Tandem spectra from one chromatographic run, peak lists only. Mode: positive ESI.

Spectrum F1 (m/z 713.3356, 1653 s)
375.4285  15%, 457.2536  15%, 540.7881  16%, 572.4175  23%, 581.1906  16%, 610.1865  17%, 632.6228  23%, 653.3700  55%,
654.1520  24%, 655.3282  54%, 669.1951  40%, 695.3735  71%, 696.6598  17%, 713.3373  100%

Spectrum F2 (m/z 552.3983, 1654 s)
184.0362  85%, 411.4317  3%, 534.3851  100%, 535.4021  5%

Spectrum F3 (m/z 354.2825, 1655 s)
103.0500  100%, 175.0739  66%, 280.2506  2%, 336.2944  8%, 337.2076  31%

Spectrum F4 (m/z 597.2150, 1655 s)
99.0258  13%, 147.1159  4%, 255.0222  4%, 273.0328  4%, 311.0844  2%, 329.0950  29%, 352.9987  9%, 409.0609  23%,
485.0916  14%, 541.1538  100%, 597.2162  77%

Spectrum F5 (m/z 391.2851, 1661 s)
71.0343  14%, 113.1103  32%, 148.9873  100%, 166.9731  18%, 251.1433  3%, 261.1635  21%, 279.1042  92%, 331.1501  3%,
332.2467  2%, 355.1748  3%, 359.2553  17%, 363.4265  2%, 373.3188  19%, 374.3198  4%

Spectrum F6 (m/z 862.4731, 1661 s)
120.9652  6%, 138.1266  9%, 184.0720  100%, 207.9966  37%, 210.1954  5%, 340.4130  4%, 491.2467  4%, 655.5598  4%,
677.5337  8%, 679.4857  4%, 704.5194  4%, 747.9005  3%, 775.5161  15%, 853.7468  3%

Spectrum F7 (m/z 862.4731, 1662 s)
510.2936  16%, 653.4314  22%, 660.4733  15%, 677.6420  100%, 690.5201  15%, 721.5453  18%, 756.6172  16%, 765.4620  16%,
775.5739  72%, 782.9481  20%, 799.4163  19%, 803.6010  24%, 826.4254  19%, 844.6478  83%

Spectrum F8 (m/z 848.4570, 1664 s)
184.0347  21%, 196.1765  14%, 575.5718  44%, 662.5834  16%, 663.5940  100%, 675.9360  12%, 707.5205  11%, 747.5546  12%,
761.5504  27%, 788.7354  14%, 798.7295  10%, 812.6123  12%, 830.4435  43%, 831.7776  20%

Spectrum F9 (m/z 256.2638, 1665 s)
121.1520  9%, 128.0802  23%, 169.1848  11%, 179.0820  10%, 184.1766  12%, 187.1201  22%, 196.1596  82%, 197.0975  11%,
212.0871  13%, 214.0233  10%, 215.1312  14%, 220.1913  20%, 238.1811  100%, 239.1458  79%

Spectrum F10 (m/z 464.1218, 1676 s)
163.9313  18%, 171.1360  46%, 177.0884  18%, 179.9477  14%, 184.0695  19%, 196.0939  20%, 226.9497  16%, 256.1633  17%,
268.9356  21%, 292.2987  25%, 428.6924  20%, 445.3676  54%, 446.3661  100%

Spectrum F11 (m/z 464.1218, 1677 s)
363.1308  3%, 379.2266  4%, 401.3062  3%, 403.2488  4%, 404.1413  10%, 419.4985  16%, 421.0152  4%, 428.4932  7%,
429.2037  4%, 444.3467  3%, 445.3478  32%, 446.5383  100%, 447.2384  59%, 449.2657  3%

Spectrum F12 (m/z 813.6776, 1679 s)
184.0490  89%, 479.3385  5%, 606.6653  5%, 628.5468  100%, 629.4609  10%, 672.5850  6%, 726.5891  7%, 728.6733  6%,
754.4026  12%, 755.6383  9%, 756.5684  6%, 778.3240  4%, 795.5886  33%, 796.5985  13%

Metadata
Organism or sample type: Mus musculus
Strain: C57BL/6J
Material: lung
Method: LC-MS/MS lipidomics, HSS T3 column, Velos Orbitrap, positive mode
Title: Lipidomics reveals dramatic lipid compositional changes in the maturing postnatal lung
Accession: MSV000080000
